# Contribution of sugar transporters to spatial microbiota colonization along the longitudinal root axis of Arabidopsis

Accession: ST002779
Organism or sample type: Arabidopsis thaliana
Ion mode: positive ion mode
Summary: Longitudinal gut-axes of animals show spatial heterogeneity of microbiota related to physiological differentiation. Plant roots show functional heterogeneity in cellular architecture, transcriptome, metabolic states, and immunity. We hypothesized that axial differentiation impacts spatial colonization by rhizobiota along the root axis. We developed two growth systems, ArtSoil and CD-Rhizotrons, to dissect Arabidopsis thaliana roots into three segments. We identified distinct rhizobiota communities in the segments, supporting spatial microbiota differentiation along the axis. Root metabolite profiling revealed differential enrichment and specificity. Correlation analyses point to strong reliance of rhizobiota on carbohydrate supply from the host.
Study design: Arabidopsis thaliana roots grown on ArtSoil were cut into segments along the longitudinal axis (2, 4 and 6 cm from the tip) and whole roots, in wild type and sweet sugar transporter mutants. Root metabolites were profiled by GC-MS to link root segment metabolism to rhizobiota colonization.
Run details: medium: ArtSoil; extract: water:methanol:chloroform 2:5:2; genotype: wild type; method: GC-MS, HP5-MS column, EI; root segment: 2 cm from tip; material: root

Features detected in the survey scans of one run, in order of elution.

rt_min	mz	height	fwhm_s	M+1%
9.33	266.993	1.1e4	1	-
9.33	443.131	1.1e4	1	42
9.33	355.061	1.1e4	1	40
9.33	223.077	2.7e3	2	18
9.33	267.992	2.7e3	2	-
9.33	283.044	2.1e3	1	-
9.33	268.989	2.0e3	2	-
9.34	217.102	2.0e3	1	-
9.38	131.047	1.5e4	1	-
9.38	81.068	9.3e3	1	-
9.38	74.046	5.6e3	2	-
9.38	61.009	4.9e3	2	9
9.38	132.055	4.8e3	2	-
9.38	171.080	3.0e3	2	17
9.38	143.050	2.7e3	1	-
9.38	71.047	1.0e4	2	-
9.38	83.083	9.4e3	1	-
9.38	67.053	9.2e3	2	-
9.38	95.083	7.9e3	2	-
9.38	71.082	6.5e3	1	-
9.38	113.093	6.5e3	1	-
9.38	110.105	5.6e3	1	-
9.38	85.059	3.2e3	2	-
9.38	187.110	2.2e3	2	-
9.39	84.091	5.4e3	1	-
9.39	85.098	3.8e3	2	-
9.39	82.075	3.6e3	2	-
9.39	96.090	2.9e3	2	-
9.39	99.112	2.2e3	2	-
9.40	130.065	2.3e3	4	-
9.42	343.010	6.6e3	1	33
9.42	208.027	4.5e3	2	-
9.42	190.995	3.7e3	1	22
9.42	192.978	3.7e3	2	18
9.42	87.042	3.5e3	2	-
9.42	133.012	2.4e3	2	-
9.42	358.033	2.2e3	1	-
9.42	268.993	2.0e3	1	-
9.46	151.051	2.1e3	1	-
9.48	100.055	1.8e4	1	14
9.48	116.050	1.7e4	1	-
9.48	189.083	7.3e3	1	-
9.48	306.129	6.7e3	1	29
9.48	190.083	3.4e3	1	-
9.48	114.070	3.3e3	1	-
9.48	279.135	3.2e3	2	-
9.48	100.018	2.8e3	2	-
9.48	207.116	2.3e3	1	-
9.48	163.093	2.3e3	1	-
9.48	144.045	2.2e3	2	-
9.48	280.134	2.0e3	1	-
9.48	278.135	1.3e4	1	-
9.48	132.080	7.7e3	2	-
9.48	131.032	7.0e3	2	-
9.48	216.081	5.7e3	2	-
9.48	133.038	5.0e3	1	-
9.48	117.039	4.7e3	1	-
9.48	132.028	3.1e3	2	-
9.48	103.015	2.1e3	1	-
9.51	156.117	1.3e4	1	17
9.52	221.079	5.0e3	1	-
9.52	281.043	3.5e3	2	29
9.53	140.029	2.5e3	2	-
9.57	82.064	2.3e3	1	-
9.59	141.081	8.4e3	1	14
9.60	228.061	3.0e3	1	-
9.62	82.064	2.1e3	2	-
9.68	240.083	2.0e3	2	-
9.69	443.128	4.3e3	2	44
9.69	282.042	2.4e3	2	-
9.69	221.078	1.5e4	2	24
9.69	281.043	7.6e3	2	-
9.69	266.993	5.5e3	2	25
9.69	355.060	4.8e3	2	-
9.69	117.069	4.5e3	1	-
9.69	306.142	3.4e3	1	33
9.72	129.069	2.8e3	2	-
9.77	100.055	8.6e3	1	-
9.77	130.065	7.6e3	2	-
9.77	202.103	7.4e3	1	-
9.77	129.061	7.0e3	2	-
9.77	131.040	6.7e3	1	-
9.77	293.146	6.2e3	1	-
9.77	221.100	6.1e3	1	-
9.77	86.040	5.3e3	1	-
9.77	203.083	5.3e3	1	-
9.77	320.143	4.9e3	1	27
9.77	133.037	4.2e3	2	-
9.77	294.147	2.3e3	2	-
9.78	292.148	1.8e4	1	-
9.78	128.086	9.9e3	1	-
9.78	132.034	4.4e3	2	-
9.78	230.097	2.6e3	1	-
9.78	204.088	2.0e3	2	-
9.78	71.084	1.2e4	2	6
9.78	85.099	7.6e3	1	10
9.78	69.068	3.0e3	2	-
9.78	70.076	2.4e3	2	-
9.81	142.100	3.6e3	2	-
9.82	304.089	3.5e3	1	-
9.83	184.038	2.6e3	2	14
9.83	179.083	2.4e3	2	22
9.87	130.070	2.6e3	1	-
9.87	157.100	6.7e3	2	-
9.87	192.087	4.6e3	2	-
9.87	158.076	4.2e3	2	-
9.87	261.090	4.0e3	2	26
9.87	155.085	2.8e3	2	19
9.87	129.034	2.3e3	2	-
9.87	149.051	1.5e4	2	-
9.87	131.033	6.1e3	4	-
9.87	268.988	4.4e3	2	29
9.87	129.069	3.4e3	1	-
9.87	322.998	3.0e3	2	24
9.87	248.982	2.4e3	2	-
9.87	150.049	2.1e3	1	-
9.88	443.130	1.3e4	1	44
9.88	267.993	6.5e3	2	-
9.88	339.030	3.0e3	1	-
9.88	205.049	2.6e3	2	-
9.88	265.013	2.5e3	2	26
9.91	201.161	2.5e3	2	23
9.92	243.092	2.6e3	2	-
9.94	154.102	2.4e3	1	-
10.02	103.054	4.8e3	1	-
10.02	219.117	2.7e3	1	-
10.02	229.075	2.2e3	1	22
10.05	117.069	2.2e3	2	-
10.05	235.093	9.2e3	2	-
10.05	236.101	8.3e3	2	-
10.05	134.040	4.3e3	2	-
10.05	136.034	4.1e3	2	-
10.05	293.122	3.8e3	2	19
10.05	184.035	3.4e3	2	-
10.05	94.063	2.8e3	2	-
10.05	144.059	2.7e3	1	16
10.05	166.100	2.5e3	2	-
10.05	237.101	2.0e3	1	-
10.05	234.087	2.3e3	2	-
10.07	373.080	1.2e4	2	31
10.09	116.086	1.1e4	1	-
10.09	117.034	7.0e3	2	-
10.09	74.045	5.4e3	2	-
10.09	245.060	4.7e3	2	24
10.09	234.091	3.2e3	2	-
10.09	144.044	2.6e3	2	-
10.09	100.055	2.5e3	2	-
10.09	117.082	2.0e3	2	-
10.09	147.169	2.0e3	33	-
10.09	130.029	1.5e4	1	-
10.09	61.010	3.0e3	3	-
10.15	228.061	1.3e4	2	-
10.15	110.019	3.9e3	2	-
10.15	217.102	3.5e3	2	-
10.15	184.035	2.8e3	2	-
10.16	248.125	4.3e3	2	-
10.16	174.108	3.3e3	1	22
10.19	83.023	2.1e3	3	-
10.20	114.063	2.2e3	3	-
10.26	69.029	3.8e3	1	-
10.27	218.133	3.0e3	2	-
10.27	130.064	2.4e3	8	-
10.30	257.095	2.9e3	2	27
10.33	243.080	1.7e4	2	20
10.39	117.034	1.0e4	2	13
10.39	229.155	7.9e3	1	18
10.39	129.034	3.8e3	2	-
10.41	218.132	2.6e3	2	-
10.54	142.065	2.7e3	2	-
10.54	228.060	4.2e3	2	18
10.56	326.959	3.3e3	2	27
10.56	281.044	5.2e3	3	29
10.56	415.025	2.5e3	3	42
10.57	503.094	3.2e3	2	37
10.59	255.079	6.2e3	2	22
10.60	71.072	4.8e3	1	-
10.60	72.079	4.7e3	1	-
10.65	139.066	7.1e3	1	14
10.65	229.113	2.8e3	1	21
10.70	100.019	2.7e3	2	-
10.77	301.053	2.6e3	2	25
10.77	487.065	1.0e4	2	-
10.77	330.954	6.9e3	2	27
10.77	205.041	5.7e3	2	23
10.77	488.067	5.4e3	1	-
10.77	249.983	5.2e3	2	-
10.77	322.998	5.0e3	2	-
10.77	294.934	4.5e3	1	-
10.77	402.992	3.9e3	2	-
10.77	489.064	3.8e3	2	38
10.77	271.075	2.9e3	2	-
10.77	192.002	2.8e3	2	-
10.77	70.066	2.6e3	2	-
10.77	413.028	2.3e3	2	-
10.77	355.058	2.2e3	1	-
10.77	176.982	2.2e3	2	-
10.77	222.933	2.1e3	2	-
10.77	298.923	2.1e3	2	-
10.77	420.021	2.0e3	2	-
10.77	299.055	1.4e4	2	-
